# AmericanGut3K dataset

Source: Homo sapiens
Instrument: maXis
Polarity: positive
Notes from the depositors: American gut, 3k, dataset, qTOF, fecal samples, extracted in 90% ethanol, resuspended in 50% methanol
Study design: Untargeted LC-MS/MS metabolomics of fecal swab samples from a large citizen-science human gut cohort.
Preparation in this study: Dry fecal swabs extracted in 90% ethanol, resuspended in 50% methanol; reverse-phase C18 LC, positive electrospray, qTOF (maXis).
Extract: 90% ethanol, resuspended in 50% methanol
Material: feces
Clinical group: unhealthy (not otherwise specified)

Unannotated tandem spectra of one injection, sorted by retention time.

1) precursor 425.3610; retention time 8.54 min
MZ: 81.069; 89.064; 117.089; 125.021; 149.045; 149.134; 153.079; 155.012; 189.165; 215.177; 229.149; 318.032; 321.176; 385.726; 406.394; 407.332; 410.962; 422.816; 423.197; 423.243; 423.306; 423.344; 423.388; 425.358
norm. int.: 3; 4; 2; 3; 3; 3; 3; 4; 3; 3; 4; 3; 3; 3; 2; 5; 2; 3; 6; 2; 3; 3; 3; 100

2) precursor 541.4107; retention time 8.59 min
MZ: 117.071; 125.101; 155.008; 165.087; 171.143; 199.131; 207.210; 227.197; 250.976; 266.992; 282.280; 283.268; 299.300; 300.309; 341.173; 355.076; 374.109; 488.244; 505.438; 524.402; 535.904; 537.534; 538.396; 538.909; 539.324; 539.389; 539.442; 541.412
norm. int.: 4; 4; 6; 6; 5; 7; 4; 4; 4; 7; 4; 14; 4; 4; 5; 5; 4; 4; 3; 4; 6; 3; 4; 4; 4; 5; 9; 100

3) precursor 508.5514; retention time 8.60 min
MZ: 103.037; 117.090; 118.079; 127.014; 135.109; 151.143; 154.998; 157.016; 186.178; 195.219; 227.198; 256.271; 258.274; 273.201; 283.137; 311.259; 311.293; 323.223; 349.207; 354.370; 389.178; 391.327; 396.335; 421.655; 439.339; 457.091; 505.278; 508.545
norm. int.: 4; 10; 3; 4; 4; 4; 3; 4; 4; 4; 3; 11; 3; 4; 4; 4; 5; 5; 5; 3; 4; 4; 4; 5; 5; 3; 4; 100

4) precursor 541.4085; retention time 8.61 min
MZ: 87.042; 111.044; 117.090; 163.075; 191.177; 201.990; 203.131; 228.202; 233.166; 255.238; 264.265; 282.291; 283.284; 309.244; 311.083; 311.292; 316.230; 331.338; 350.782; 356.074; 398.273; 438.263; 444.393; 510.397; 538.542; 539.387; 539.437; 541.405
norm. int.: 9; 8; 8; 8; 9; 8; 9; 7; 9; 11; 13; 13; 8; 10; 8; 8; 8; 8; 9; 10; 8; 9; 8; 8; 17; 10; 15; 100

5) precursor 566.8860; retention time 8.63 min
MZ: 89.061; 111.113; 155.183; 165.164; 167.098; 184.075; 199.131; 217.160; 219.119; 226.166; 227.201; 228.187; 233.180; 276.104; 281.292; 282.277; 284.269; 309.250; 310.311; 311.313; 312.330; 328.354; 328.905; 467.282; 506.349; 564.399; 564.895; 565.284
norm. int.: 21; 14; 14; 23; 19; 33; 33; 21; 18; 17; 100; 18; 15; 15; 15; 43; 14; 20; 30; 17; 27; 23; 17; 19; 15; 19; 15; 17

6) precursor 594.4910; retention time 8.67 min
MZ: 79.054; 86.100; 104.106; 111.118; 125.000; 184.072; 199.170; 233.169; 234.177; 277.213; 310.313; 312.295; 312.328; 339.325; 340.333; 577.468; 578.471; 591.367; 591.417; 592.471; 594.494
norm. int.: 4; 6; 39; 5; 8; 31; 5; 7; 4; 8; 22; 7; 5; 67; 10; 11; 6; 5; 5; 100; 24

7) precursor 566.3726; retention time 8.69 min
MZ: 87.042; 104.110; 171.135; 184.074; 195.183; 227.202; 254.206; 262.222; 282.275; 283.289; 284.275; 284.303; 298.271; 309.329; 310.307; 311.328; 312.297; 337.240; 417.743; 437.238; 438.216; 445.408; 556.914; 563.341; 564.352; 564.392; 564.443; 566.371
norm. int.: 9; 31; 9; 12; 9; 13; 9; 10; 33; 16; 9; 12; 12; 24; 32; 9; 13; 9; 12; 10; 15; 12; 12; 16; 11; 10; 13; 100

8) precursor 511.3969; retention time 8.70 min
MZ: 117.090; 133.082; 135.099; 153.162; 171.132; 184.072; 221.137; 223.209; 227.194; 243.203; 256.263; 257.274; 284.270; 284.297; 309.210; 310.289; 318.255; 335.263; 352.301; 395.170; 451.076; 465.683; 495.341; 508.549; 508.779; 509.399; 509.550; 511.400
norm. int.: 2; 2; 3; 2; 3; 2; 4; 2; 2; 2; 8; 3; 2; 6; 3; 2; 2; 2; 3; 2; 3; 3; 2; 47; 2; 3; 21; 100

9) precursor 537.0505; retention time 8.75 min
MZ: 99.080; 117.089; 118.094; 145.102; 158.126; 172.099; 186.122; 189.063; 193.162; 198.908; 204.082; 208.873; 223.065; 233.178; 235.173; 256.255; 263.116; 281.295; 282.276; 299.311; 310.260; 312.288; 340.341; 450.401; 495.200; 517.286; 521.506; 534.546
norm. int.: 6; 28; 9; 10; 8; 7; 20; 7; 6; 7; 7; 8; 13; 12; 7; 9; 7; 14; 100; 12; 7; 6; 6; 7; 9; 6; 7; 13

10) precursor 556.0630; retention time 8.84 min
MZ: 117.087; 124.089; 133.087; 175.129; 195.805; 215.147; 233.171; 350.816; 553.318; 553.407; 553.844; 554.410
norm. int.: 5; 4; 4; 10; 5; 6; 5; 4; 8; 100; 6; 23

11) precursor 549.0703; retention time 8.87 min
MZ: 81.030; 87.043; 99.083; 117.091; 118.095; 154.989; 155.012; 159.134; 175.132; 176.142; 200.173; 204.155; 227.199; 232.163; 233.175; 234.175; 249.254; 255.229; 270.034; 283.290; 285.142; 291.181; 305.303; 309.227; 426.319; 471.474; 487.373; 533.396
norm. int.: 8; 8; 13; 100; 12; 8; 14; 10; 62; 13; 11; 9; 47; 9; 28; 8; 7; 16; 9; 7; 11; 7; 8; 7; 8; 8; 7; 8

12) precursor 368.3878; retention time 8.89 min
MZ: 128.107; 136.055; 139.114; 139.934; 144.140; 200.201; 201.203; 228.231; 237.222; 324.365; 349.349; 351.351; 355.065; 366.143; 366.370; 368.390
norm. int.: 7; 7; 6; 8; 7; 5; 7; 6; 4; 6; 5; 5; 9; 7; 17; 100

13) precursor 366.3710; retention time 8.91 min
MZ: 81.070; 83.087; 87.045; 102.056; 109.099; 121.099; 126.053; 126.133; 135.117; 151.146; 159.108; 184.199; 191.181; 199.190; 212.194; 240.229; 253.042; 256.262; 265.186; 268.262; 284.296; 296.284; 353.659; 364.196; 366.376
norm. int.: 12; 9; 28; 24; 13; 12; 13; 8; 11; 11; 10; 7; 15; 14; 13; 11; 12; 9; 10; 27; 8; 11; 9; 15; 100

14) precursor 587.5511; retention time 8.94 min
MZ: 87.022; 104.103; 117.090; 137.135; 151.095; 157.129; 175.126; 185.121; 186.116; 213.187; 234.033; 235.240; 236.236; 237.157; 245.116; 279.310; 287.189; 309.274; 313.304; 336.945; 371.967; 456.858; 548.488; 567.488; 584.440; 585.430; 585.477; 587.548
norm. int.: 8; 8; 10; 13; 8; 13; 6; 6; 10; 20; 8; 8; 6; 8; 12; 8; 12; 8; 7; 7; 8; 7; 10; 6; 16; 10; 21; 100

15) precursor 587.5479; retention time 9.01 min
MZ: 83.083; 87.043; 99.084; 104.105; 111.115; 117.090; 125.010; 175.122; 184.077; 190.155; 227.188; 255.169; 263.256; 270.307; 284.290; 310.301; 332.782; 362.248; 416.997; 419.082; 525.372; 531.246; 533.202; 534.487; 566.562; 572.587; 585.469; 587.551
norm. int.: 7; 8; 11; 9; 7; 15; 10; 13; 7; 7; 8; 7; 7; 10; 7; 6; 6; 6; 6; 7; 6; 10; 8; 6; 11; 6; 9; 100

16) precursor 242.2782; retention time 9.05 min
MZ: 85.101; 185.094; 198.224
norm. int.: 100; 22; 16

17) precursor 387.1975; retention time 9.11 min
MZ: 123.112; 135.119; 209.032; 248.990; 283.136; 312.323; 328.314; 338.350; 341.199; 344.123; 351.202; 371.156; 385.229; 385.271; 385.315; 385.345; 387.198
norm. int.: 7; 8; 5; 8; 8; 6; 5; 12; 15; 6; 5; 8; 6; 13; 9; 5; 100

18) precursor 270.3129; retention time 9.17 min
MZ: 114.134; 189.114; 213.162; 270.316
norm. int.: 3; 5; 3; 100

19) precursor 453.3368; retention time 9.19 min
MZ: 98.983; 111.114; 185.912; 187.037; 263.274; 267.170; 311.186; 423.145; 436.368; 450.390; 451.207; 451.408
norm. int.: 21; 14; 13; 100; 16; 11; 10; 9; 10; 8; 19; 13

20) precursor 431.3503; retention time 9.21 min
MZ: 85.100; 95.084; 98.984; 151.073; 165.083; 167.071; 168.070; 177.090; 179.072; 180.106; 193.086; 199.116; 207.101; 221.117; 267.164; 429.281; 429.336; 429.367; 431.354
norm. int.: 6; 4; 100; 7; 5; 28; 6; 4; 8; 5; 5; 4; 8; 4; 5; 7; 6; 4; 63

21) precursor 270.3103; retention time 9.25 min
MZ: 109.096; 138.089; 253.129
norm. int.: 67; 92; 100

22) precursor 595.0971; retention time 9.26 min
MZ: 82.027; 87.044; 95.087; 99.079; 104.110; 115.073; 117.089; 175.131; 176.135; 186.128; 204.156; 215.144; 233.174; 236.233; 254.258; 264.269; 265.273; 291.214; 310.309; 311.303; 327.337; 371.237; 536.473; 576.557; 577.579; 592.368; 592.470; 593.476
norm. int.: 15; 27; 19; 14; 20; 15; 100; 77; 18; 27; 14; 20; 78; 20; 20; 58; 15; 37; 39; 15; 14; 22; 16; 26; 18; 22; 42; 52

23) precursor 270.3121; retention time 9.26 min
MZ: 101.068; 109.076; 140.149; 171.085; 229.901; 270.315
norm. int.: 9; 10; 9; 5; 6; 100

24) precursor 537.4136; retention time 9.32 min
MZ: 83.085; 91.056; 97.102; 117.048; 117.088; 186.117; 187.123; 203.122; 213.165; 221.198; 223.069; 227.161; 241.151; 253.267; 255.225; 263.006; 273.032; 281.296; 282.175; 282.277; 283.282; 299.300; 311.296; 365.296; 411.375; 481.257; 535.279; 537.413
norm. int.: 4; 4; 4; 6; 5; 4; 7; 6; 4; 3; 4; 5; 4; 3; 4; 3; 4; 17; 5; 36; 14; 5; 3; 5; 4; 4; 4; 100

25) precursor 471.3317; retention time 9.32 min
MZ: 85.099; 157.107; 236.233; 247.134; 291.266; 305.294; 429.269; 468.272; 468.424; 469.323; 471.329
norm. int.: 5; 9; 7; 7; 6; 11; 6; 4; 7; 6; 100

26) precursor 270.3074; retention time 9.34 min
MZ: 117.112; 191.190; 226.249; 229.140; 254.149
norm. int.: 64; 67; 51; 100; 54

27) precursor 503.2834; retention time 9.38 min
MZ: 90.065; 95.086; 97.099; 98.984; 143.069; 145.092; 146.110; 159.079; 166.094; 177.109; 183.036; 183.102; 200.195; 235.096; 245.152; 262.253; 264.281; 295.243; 317.327; 319.137; 327.201; 369.160; 414.181; 458.290; 486.370; 501.290; 501.335; 503.283
norm. int.: 5; 8; 7; 14; 7; 8; 8; 7; 8; 7; 7; 9; 8; 7; 9; 13; 10; 5; 9; 6; 5; 6; 7; 5; 8; 11; 32; 100

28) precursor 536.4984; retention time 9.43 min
MZ: 119.087; 135.119; 166.139; 198.905; 207.029; 250.252; 262.255; 263.256; 264.131; 264.269; 265.270; 274.849; 280.263; 281.298; 282.282; 282.325; 299.306; 355.316; 500.469; 501.491; 518.492; 519.493; 520.499; 534.560
norm. int.: 9; 7; 4; 6; 6; 8; 100; 19; 6; 46; 6; 5; 5; 11; 47; 4; 15; 4; 10; 6; 91; 26; 5; 5

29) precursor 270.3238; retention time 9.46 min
MZ: 93.068; 227.196
norm. int.: 100; 59

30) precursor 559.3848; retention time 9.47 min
MZ: 87.041; 124.083; 252.264; 262.251; 264.268; 265.271; 282.278; 526.498; 544.508; 545.513; 557.384; 559.382
norm. int.: 6; 5; 10; 28; 100; 17; 14; 6; 61; 11; 4; 25

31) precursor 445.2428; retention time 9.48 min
MZ: 84.088; 140.045; 225.216; 233.006; 307.151; 307.292; 341.190; 389.190; 399.226; 400.267; 428.381; 429.136; 443.301; 443.335; 445.239
norm. int.: 5; 5; 4; 4; 5; 4; 5; 6; 4; 4; 9; 6; 27; 38; 100

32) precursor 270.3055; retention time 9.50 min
MZ: 85.104; 139.148; 170.101; 230.129; 251.158
norm. int.: 100; 27; 25; 26; 23

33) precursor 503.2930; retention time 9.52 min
MZ: 95.089; 97.100; 155.014; 225.115; 249.175; 266.152; 283.248; 305.238; 336.276; 371.212; 400.239; 437.182; 455.300; 457.273; 501.272; 501.333; 501.363; 501.443; 503.287
norm. int.: 6; 5; 8; 8; 4; 8; 5; 5; 6; 4; 4; 5; 5; 13; 4; 9; 14; 6; 100

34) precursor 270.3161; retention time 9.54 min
MZ: 85.101; 86.102; 137.073; 154.123; 254.251; 270.318
norm. int.: 6; 7; 6; 4; 5; 100

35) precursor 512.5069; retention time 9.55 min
MZ: 75.054; 87.045; 98.986; 132.100; 179.173; 183.208; 188.077; 213.236; 228.228; 253.266; 254.235; 258.274; 266.294; 284.219; 284.289; 303.718; 311.174; 411.285; 422.349; 427.443; 466.373; 494.498; 495.507; 509.346; 510.239; 510.331; 510.436; 510.573
norm. int.: 53; 40; 52; 45; 48; 52; 50; 47; 87; 38; 30; 60; 53; 42; 38; 47; 72; 43; 50; 43; 33; 100; 37; 32; 37; 32; 42; 35

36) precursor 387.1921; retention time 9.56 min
MZ: 97.063; 97.100; 109.102; 123.115; 230.159; 251.210; 270.175; 286.213; 341.187; 371.239; 385.254; 385.292; 385.353
norm. int.: 13; 12; 20; 12; 11; 9; 12; 9; 35; 10; 100; 17; 13

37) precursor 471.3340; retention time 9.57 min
MZ: 88.046; 118.992; 148.115; 267.150; 278.289; 287.236; 322.122; 352.262; 369.235; 384.325; 413.266; 468.266; 469.313; 469.457; 471.329
norm. int.: 5; 9; 5; 7; 7; 8; 5; 9; 5; 11; 9; 16; 10; 6; 100

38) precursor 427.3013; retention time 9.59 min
MZ: 84.080; 96.089; 107.071; 137.061; 144.103; 147.082; 153.161; 158.070; 165.082; 167.076; 177.121; 178.096; 219.144; 233.153; 275.264; 293.779; 326.303; 366.259; 390.310; 424.472; 425.382; 427.306
norm. int.: 6; 6; 7; 6; 6; 6; 6; 6; 6; 12; 4; 6; 5; 5; 5; 6; 5; 5; 5; 4; 7; 100

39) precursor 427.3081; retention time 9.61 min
MZ: 85.028; 87.028; 111.116; 133.097; 151.073; 159.077; 163.109; 165.086; 169.076; 173.132; 205.122; 228.206; 231.178; 362.320; 385.350; 404.350; 425.225; 425.383
norm. int.: 46; 58; 48; 44; 62; 35; 48; 100; 35; 60; 67; 35; 48; 37; 37; 37; 40; 54

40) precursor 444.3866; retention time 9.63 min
MZ: 90.059; 98.105; 111.116; 159.116; 173.135; 175.112; 281.283; 290.281; 311.984; 315.271; 341.189; 367.335; 368.331; 379.208; 384.354; 385.350; 399.248; 400.232; 401.427; 426.379; 427.381; 430.102; 442.326; 442.367; 444.388
norm. int.: 22; 16; 13; 11; 11; 12; 10; 14; 17; 8; 8; 9; 11; 13; 12; 13; 8; 8; 11; 19; 15; 16; 8; 27; 100

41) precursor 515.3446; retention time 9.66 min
MZ: 191.000; 202.103; 256.269; 257.267; 274.277; 283.257; 284.262; 311.289; 371.006; 402.278; 414.425; 468.462; 469.311; 470.284; 495.503; 497.409; 504.857; 509.504; 512.333; 513.328; 513.399
norm. int.: 83; 97; 78; 50; 56; 72; 75; 58; 56; 75; 47; 58; 69; 78; 78; 58; 67; 58; 61; 92; 100

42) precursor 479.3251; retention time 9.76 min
MZ: 85.028; 98.985; 116.993; 124.937; 135.065; 172.134; 191.069; 213.206; 227.200; 267.166; 268.188; 277.799; 293.205; 311.152; 312.141; 313.146; 359.216; 365.363; 435.367; 453.278; 474.114; 477.267; 479.323
norm. int.: 8; 53; 7; 15; 9; 4; 10; 5; 7; 8; 8; 6; 7; 4; 4; 4; 5; 4; 9; 8; 4; 8; 100

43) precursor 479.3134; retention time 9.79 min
MZ: 87.045; 89.062; 98.984; 124.936; 144.101; 171.139; 191.148; 203.120; 265.162; 267.174; 268.148; 268.181; 270.311; 337.283; 435.365; 440.978; 459.278; 463.421; 476.357; 476.468; 477.346; 477.413
norm. int.: 7; 8; 100; 6; 5; 12; 8; 4; 9; 22; 5; 10; 10; 5; 11; 8; 5; 6; 8; 5; 7; 5

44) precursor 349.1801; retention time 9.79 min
MZ: 113.058; 181.949; 272.246; 347.162; 347.193; 347.341; 349.182
norm. int.: 7; 6; 6; 16; 11; 10; 100

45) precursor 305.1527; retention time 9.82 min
MZ: 177.044; 213.052; 286.149; 303.137; 303.162; 305.156
norm. int.: 5; 5; 5; 4; 5; 100

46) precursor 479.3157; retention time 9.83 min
MZ: 80.976; 93.050; 98.983; 116.993; 119.086; 124.933; 142.947; 147.114; 155.008; 195.004; 231.100; 267.183; 267.803; 268.169; 299.112; 299.311; 311.141; 311.297; 332.186; 394.308; 405.444; 436.356; 445.471; 465.377; 476.392; 476.748; 477.291; 477.395
norm. int.: 12; 17; 100; 13; 12; 15; 10; 18; 10; 16; 16; 19; 15; 16; 13; 11; 29; 11; 10; 11; 13; 50; 14; 11; 18; 14; 20; 14

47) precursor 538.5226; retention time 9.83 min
MZ: 103.034; 159.115; 199.163; 236.236; 251.247; 252.269; 256.267; 264.268; 265.269; 281.292; 282.276; 283.283; 303.034; 311.137; 354.272; 355.310; 392.423; 475.310; 476.300; 487.425; 491.228; 502.487; 520.428; 520.511; 521.513; 522.516; 536.497; 536.584
norm. int.: 6; 8; 9; 7; 6; 16; 6; 100; 35; 14; 73; 10; 10; 7; 7; 7; 8; 13; 7; 9; 7; 7; 7; 41; 42; 11; 8; 10

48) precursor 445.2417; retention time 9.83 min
MZ: 160.987; 324.987; 399.234; 429.362; 442.381; 443.255; 443.292; 443.332; 443.453; 445.241
norm. int.: 4; 4; 17; 7; 9; 7; 15; 41; 4; 100

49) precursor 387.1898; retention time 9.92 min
MZ: 289.287; 296.327; 339.348; 341.193; 385.261; 385.376
norm. int.: 12; 12; 12; 25; 100; 12

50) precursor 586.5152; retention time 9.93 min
MZ: 153.110; 168.088; 183.192; 199.108; 215.087; 215.132; 226.931; 227.142; 232.746; 232.796; 247.075; 252.268; 302.160; 308.269; 374.336; 380.248; 469.282; 474.311; 561.388; 562.022; 583.361; 583.895; 584.055; 584.291; 584.396; 584.576; 584.734; 586.513
norm. int.: 7; 7; 10; 7; 7; 9; 8; 10; 9; 10; 8; 10; 13; 10; 8; 7; 8; 8; 13; 10; 8; 11; 23; 12; 46; 9; 17; 100

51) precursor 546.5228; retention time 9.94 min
MZ: 75.044; 93.068; 165.094; 193.189; 225.137; 240.238; 247.248; 262.248; 263.251; 264.238; 264.266; 265.272; 282.277; 283.225; 283.275; 379.268; 444.402; 479.326; 480.318; 481.329; 497.824; 509.378; 528.518; 531.455; 543.515; 544.392; 544.436; 546.530
norm. int.: 9; 8; 7; 5; 6; 5; 7; 19; 7; 11; 100; 16; 37; 6; 5; 7; 8; 19; 15; 5; 6; 6; 12; 5; 6; 13; 8; 69
